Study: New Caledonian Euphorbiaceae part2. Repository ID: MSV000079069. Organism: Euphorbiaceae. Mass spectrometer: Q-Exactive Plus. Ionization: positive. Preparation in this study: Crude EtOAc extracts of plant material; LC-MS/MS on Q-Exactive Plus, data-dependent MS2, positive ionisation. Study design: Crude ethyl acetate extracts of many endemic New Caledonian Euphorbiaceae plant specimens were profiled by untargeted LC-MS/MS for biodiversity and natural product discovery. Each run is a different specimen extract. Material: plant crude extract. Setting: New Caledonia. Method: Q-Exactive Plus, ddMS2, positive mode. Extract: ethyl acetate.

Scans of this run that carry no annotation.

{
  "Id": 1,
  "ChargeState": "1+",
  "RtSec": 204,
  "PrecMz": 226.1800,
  "MZ": [55.0548,57.0705,67.0547,69.0704,71.0860,79.0547,81.0703,83.0859,93.0701,95.0858,97.0650,97.1014,100.0759,107.0856,109.1013,110.0965,111.0805,114.0913,121.1011,124.1120,125.0960,138.1273,163.1478,173.1321,180.1743,181.1584,181.1775,226.1797],
  "relInt": [24,24,25,31,12,11,67,78,27,58,18,49,18,48,12,12,18,15,38,19,13,12,54,14,100,16,11,30]
}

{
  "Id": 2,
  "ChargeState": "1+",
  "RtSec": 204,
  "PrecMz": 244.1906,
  "MZ": [55.0548,57.0704,67.0548,69.0704,81.0702,83.0859,85.0652,93.0700,95.0858,97.0650,97.1014,107.0856,109.1012,111.0805,114.0916,121.1010,124.1121,125.0960,135.1167,163.1478,173.1321,180.1743,181.1584,181.1776,198.1847,208.1689,226.1797,227.1824],
  "relInt": [14,11,12,19,42,43,8,16,36,10,47,28,10,13,10,24,13,28,10,59,18,100,17,10,22,10,87,13]
}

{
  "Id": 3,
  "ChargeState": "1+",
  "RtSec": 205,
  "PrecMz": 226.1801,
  "MZ": [55.0549,57.0706,67.0548,69.0704,71.0861,79.0547,81.0703,83.0860,84.0892,93.0702,95.0858,97.0651,97.1015,100.0760,107.0857,109.1013,111.0806,114.0915,121.1012,124.1122,138.1275,163.1479,164.1514,173.1323,180.1745,181.1587,181.1779,226.1798],
  "relInt": [34,29,30,40,15,15,79,97,14,30,68,23,58,21,53,15,22,17,43,19,13,59,19,14,100,16,33,28]
}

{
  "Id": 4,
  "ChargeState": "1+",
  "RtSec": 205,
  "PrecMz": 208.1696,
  "MZ": [55.0549,57.0706,67.0548,69.0705,71.0861,79.0547,81.0704,82.0656,83.0860,84.0812,93.0703,95.0859,96.0812,97.1015,98.0967,105.0701,107.0858,109.1014,110.0967,121.1013,124.1122,125.0960,131.0854,135.1166,138.1276,180.1745,184.9688,203.9380],
  "relInt": [44,34,51,38,26,59,100,33,26,25,74,78,51,18,16,11,71,17,54,48,68,11,12,12,38,73,32,13]
}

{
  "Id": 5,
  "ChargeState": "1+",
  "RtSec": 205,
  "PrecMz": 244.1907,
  "MZ": [55.0549,57.0705,67.0548,69.0704,81.0703,83.0859,88.9529,93.0702,95.0858,97.0652,97.1015,107.0857,111.0806,114.0915,121.1012,124.1122,125.0960,131.0857,163.1480,164.1513,173.1324,180.1745,181.1585,181.1777,198.1849,208.1695,226.1799,227.1833],
  "relInt": [17,18,19,20,50,51,11,17,41,16,44,31,15,14,26,11,17,11,64,16,16,100,20,28,25,11,80,27]
}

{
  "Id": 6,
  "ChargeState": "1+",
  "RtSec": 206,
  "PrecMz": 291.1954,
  "MZ": [55.0549,67.0548,69.0339,69.0705,81.0703,83.0495,91.0546,93.0702,95.0858,105.0700,107.0494,107.0856,109.0651,109.1015,119.0857,121.1015,131.0854,133.1009,135.0804,145.0760,145.1010,147.0803,149.0957,159.1167,173.0710,215.1064,273.1845,291.1951],
  "relInt": [36,41,38,40,84,52,35,64,58,54,46,50,38,39,61,46,49,49,100,60,48,46,38,37,41,36,62,62]
}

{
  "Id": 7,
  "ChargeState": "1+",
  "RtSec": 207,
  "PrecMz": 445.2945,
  "MZ": [67.0548,69.0703,81.0704,93.0699,95.0857,97.1015,99.0443,107.0858,109.0648,109.1013,111.0441,119.0853,121.0648,121.1011,123.0804,125.0961,133.1009,135.1170,145.1008,147.1168,149.0963,159.1166,161.0962,163.1114,187.1474,251.1624,391.2639,409.2744],
  "relInt": [37,36,34,34,65,32,41,65,38,80,32,43,31,100,41,35,62,35,59,55,31,30,28,41,55,57,30,56]
}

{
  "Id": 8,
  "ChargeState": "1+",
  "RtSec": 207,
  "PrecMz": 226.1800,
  "MZ": [55.0549,57.0705,67.0548,69.0704,71.0860,79.0546,81.0703,83.0859,93.0702,95.0858,97.0650,97.1014,100.0758,107.0857,109.1013,111.0806,114.0915,121.1011,124.1123,125.0961,135.1167,138.1275,163.1478,173.1325,180.1743,181.1589,189.1116,226.1798],
  "relInt": [43,22,46,34,14,27,85,84,35,67,17,100,19,70,21,19,15,46,17,71,13,13,62,16,98,16,20,36]
}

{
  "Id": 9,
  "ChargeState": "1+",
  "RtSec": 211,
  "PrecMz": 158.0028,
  "MZ": [55.9350,72.9376,74.9380,78.9974,88.9687,90.9480,97.0079,106.9922,107.9505,115.9641,116.0053,117.9595,125.0025,128.9507,135.9452,146.9611,153.9556],
  "relInt": [28,4,5,19,5,6,28,98,5,13,17,11,100,38,18,10,6]
}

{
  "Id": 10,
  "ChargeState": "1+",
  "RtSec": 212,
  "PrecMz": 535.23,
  "MZ": [63.9256,63.9293,215.1271,277.1154,278.1187,321.1051,322.1078],
  "relInt": [6,24,17,74,8,100,9]
}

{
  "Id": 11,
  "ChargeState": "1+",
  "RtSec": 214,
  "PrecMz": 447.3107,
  "MZ": [63.9007,81.0703,95.0858,107.0858,109.0649,109.1014,111.0442,119.0856,121.1012,133.1011,135.0803,135.1167,137.0597,145.1010,147.1168,149.0957,159.1166,161.1322,163.1115,177.1273,177.1636,181.1221,187.1479,195.1375,205.1583,251.1638,252.1673,369.1945],
  "relInt": [11,10,16,17,11,12,20,20,39,19,10,14,12,49,20,11,14,15,23,17,13,15,50,10,22,100,12,10]
}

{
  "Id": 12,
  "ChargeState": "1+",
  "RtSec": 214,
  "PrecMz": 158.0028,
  "MZ": [55.9350,74.9380,78.9974,88.9688,90.9479,97.0078,106.9922,107.9506,115.9641,116.0053,117.9595,125.0025,128.9506,135.9452,146.9611,153.9555],
  "relInt": [25,4,19,5,6,28,100,6,11,12,9,96,36,17,9,5]
}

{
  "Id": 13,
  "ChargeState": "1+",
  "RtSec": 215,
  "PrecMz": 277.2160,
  "MZ": [55.0549,67.0548,69.0704,71.0861,79.0546,81.0703,83.0859,91.0546,93.0702,95.0858,97.0652,105.0700,107.0856,109.1013,111.0804,119.0857,121.1013,133.1009,135.1167,145.1010,147.1168,149.1322,161.1322,231.1169,241.1007,244.0880,259.1116,277.2159],
  "relInt": [33,57,47,27,47,86,26,26,100,57,19,31,81,40,23,35,56,39,52,18,30,31,26,27,26,24,23,57]
}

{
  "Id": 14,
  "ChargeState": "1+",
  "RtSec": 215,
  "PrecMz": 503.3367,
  "MZ": [64.0816,64.0853,67.0547,69.0704,71.0495,81.0702,83.0857,93.0700,95.0858,107.0858,109.1014,119.0855,121.1011,123.0803,123.1165,125.0959,127.1118,133.1010,135.1167,145.1007,147.1166,149.0958,159.1163,161.1321,163.1113,171.1161,187.1111,201.1269],
  "relInt": [30,56,26,26,34,55,24,51,58,70,84,50,100,49,34,27,30,36,28,37,50,27,45,33,26,29,25,36]
}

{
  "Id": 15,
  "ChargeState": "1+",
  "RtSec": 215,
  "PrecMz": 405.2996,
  "MZ": [81.0703,93.0700,95.0857,107.0856,109.0649,109.1011,111.0443,119.0853,121.1011,123.1166,133.1010,135.0803,135.1167,139.1115,145.1008,147.1166,149.0956,159.1161,161.1322,163.1114,177.1635,187.1478,205.1583,223.1684,229.1573,251.1635,252.1671,255.1739],
  "relInt": [15,10,19,13,9,12,10,12,31,7,14,8,12,46,27,12,7,9,10,9,11,37,18,7,8,100,10,9]
}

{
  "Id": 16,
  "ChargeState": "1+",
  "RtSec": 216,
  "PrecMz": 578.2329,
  "MZ": [172.0580,215.1279,320.1217,321.1266,364.1114,365.1144],
  "relInt": [7,12,100,8,51,5]
}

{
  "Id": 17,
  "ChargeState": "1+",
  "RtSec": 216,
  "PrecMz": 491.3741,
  "MZ": [81.0705,93.0704,95.0861,105.0704,107.0861,109.0652,109.1016,111.0446,119.0859,121.1016,123.1172,127.1122,133.1015,135.1171,137.0600,145.1015,147.1171,149.0968,159.1171,161.1328,163.1120,177.1641,187.1485,189.1641,203.1801,205.1591,251.1644,252.1679],
  "relInt": [14,7,19,8,17,8,24,10,26,45,15,11,24,22,7,38,24,8,12,18,8,12,50,25,12,19,100,13]
}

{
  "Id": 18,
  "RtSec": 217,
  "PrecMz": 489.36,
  "MZ": [71.0498,81.0706,93.0704,95.0860,105.0703,107.0860,109.1015,119.0859,121.1015,123.1172,125.0964,127.1122,133.1015,135.1168,145.1013,147.1167,149.0969,149.1329,159.1171,161.1327,163.1121,173.1324,185.1321,187.1483,189.1634,205.1585,215.1432,251.1637],
  "relInt": [24,38,24,58,26,59,77,54,100,30,22,25,48,39,59,48,25,27,40,38,22,31,27,65,25,24,23,78]
}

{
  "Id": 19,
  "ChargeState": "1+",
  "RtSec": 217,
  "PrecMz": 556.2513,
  "MZ": [88.0397,88.0762,125.0965,197.1178,215.1280,216.1315,219.0767,259.1541],
  "relInt": [21,5,5,5,100,4,16,14]
}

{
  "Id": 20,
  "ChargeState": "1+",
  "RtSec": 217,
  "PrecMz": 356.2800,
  "MZ": [58.0659,59.0692,81.0705,84.0814,123.1171,140.1435,356.2798],
  "relInt": [100,6,11,7,22,7,7]
}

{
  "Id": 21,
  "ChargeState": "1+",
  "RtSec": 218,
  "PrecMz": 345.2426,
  "MZ": [63.9604,81.0704,83.0859,93.0704,95.0860,107.0859,109.1016,119.0858,121.1013,125.0963,133.1012,135.1167,145.1012,149.0962,149.1326,159.1167,163.1118,171.1168,173.0959,177.1274,187.1116,191.1070,205.1224,206.1259,259.1693,309.2221,327.2324,345.2423],
  "relInt": [9,5,3,5,6,7,6,4,8,5,4,5,5,5,4,8,4,3,3,5,6,14,38,5,5,6,11,100]
}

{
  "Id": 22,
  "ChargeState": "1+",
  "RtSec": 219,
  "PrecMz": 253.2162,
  "MZ": [55.0549,57.0706,67.0549,69.0705,71.0497,79.0547,81.0704,83.0860,85.0653,91.0548,93.0702,95.0859,97.0651,97.1016,105.0700,107.0858,109.1014,111.0807,111.1171,119.0857,121.1013,123.1169,133.1011,135.1169,137.1325,147.1168,161.1324,217.1950],
  "relInt": [45,25,50,100,13,16,93,84,13,11,36,98,16,63,15,30,49,16,21,26,59,25,33,48,11,32,17,20]
}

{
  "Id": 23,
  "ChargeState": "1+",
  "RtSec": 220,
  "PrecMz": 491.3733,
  "MZ": [69.0704,71.0497,81.0703,95.0859,105.0700,107.0858,109.0650,109.1013,111.0442,119.0856,121.1012,123.1167,127.1118,133.1011,135.1168,145.1011,147.1166,159.1170,161.1322,163.1118,163.1477,177.1635,187.1479,189.1634,203.1789,205.1587,251.1637,252.1676],
  "relInt": [8,7,12,23,10,13,7,23,11,26,49,20,9,22,22,41,27,13,20,8,8,13,55,26,14,22,100,12]
}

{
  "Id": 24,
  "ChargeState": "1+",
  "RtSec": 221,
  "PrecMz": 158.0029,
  "MZ": [55.9351,72.9377,74.9381,78.9975,88.9689,90.9481,97.0080,106.9923,107.9507,115.9643,116.0055,117.9597,125.0027,128.9509,135.9454,146.9613,153.9557],
  "relInt": [25,4,5,19,4,6,26,100,5,14,8,10,88,33,16,7,4]
}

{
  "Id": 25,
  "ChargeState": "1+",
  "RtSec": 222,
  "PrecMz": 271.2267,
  "MZ": [55.0549,57.0706,67.0549,69.0705,71.0861,79.0546,81.0705,83.0860,93.0703,95.0859,97.0652,97.1015,105.0699,107.0857,109.1014,111.1170,119.0857,121.1013,123.0803,123.1168,133.1012,135.1169,145.1011,147.1167,161.1324,163.1115,175.1480,217.1951],
  "relInt": [53,27,42,100,16,21,72,79,36,85,20,73,25,42,38,29,27,55,16,26,44,58,17,27,25,30,17,16]
}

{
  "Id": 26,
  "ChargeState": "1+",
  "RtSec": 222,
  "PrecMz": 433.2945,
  "MZ": [81.0703,95.0858,107.0857,109.0650,109.1015,111.0443,119.0856,121.1013,133.1011,135.1168,137.0596,145.1011,147.1168,149.0960,159.1166,161.1326,163.1116,167.1067,177.1639,181.1221,187.1480,191.1060,205.1586,215.1429,233.1535,251.1637,252.1668,257.1530],
  "relInt": [11,13,39,13,14,18,20,49,24,15,12,42,17,23,12,13,22,18,15,11,60,11,20,12,17,100,11,14]
}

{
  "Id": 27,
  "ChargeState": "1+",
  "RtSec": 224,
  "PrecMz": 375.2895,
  "MZ": [81.0704,93.0702,95.0860,107.0858,109.1014,119.0859,121.1014,123.1172,133.1017,135.0805,135.1168,136.1203,147.1170,149.0960,161.1321,163.1479,173.1320,175.1478,187.1480,189.1638,191.1428,203.1430,217.1588,221.1537,235.1691,243.1743,357.2039,375.2892],
  "relInt": [4,6,8,8,5,4,7,3,3,3,36,3,3,4,2,2,3,3,2,7,3,4,2,6,22,3,3,100]
}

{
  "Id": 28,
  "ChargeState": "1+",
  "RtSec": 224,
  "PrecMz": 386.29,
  "MZ": [72.0813,81.0703,86.0969,88.0761,89.0793,114.0915,123.1169,124.1202,170.1538],
  "relInt": [14,11,13,100,7,9,25,4,8]
}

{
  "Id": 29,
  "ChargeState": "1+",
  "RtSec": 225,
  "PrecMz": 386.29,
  "MZ": [72.0814,81.0704,86.0969,88.0762,114.0916,123.1170,170.1539],
  "relInt": [14,10,13,100,10,27,9]
}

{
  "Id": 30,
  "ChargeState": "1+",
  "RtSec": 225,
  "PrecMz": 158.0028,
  "MZ": [55.9351,74.9381,78.9975,88.9689,90.9481,97.0080,106.9923,107.9507,115.9643,116.0055,117.9597,125.0027,128.9509,135.9454,146.9613,153.9559],
  "relInt": [24,5,19,4,6,25,100,5,12,8,10,90,33,16,9,5]
}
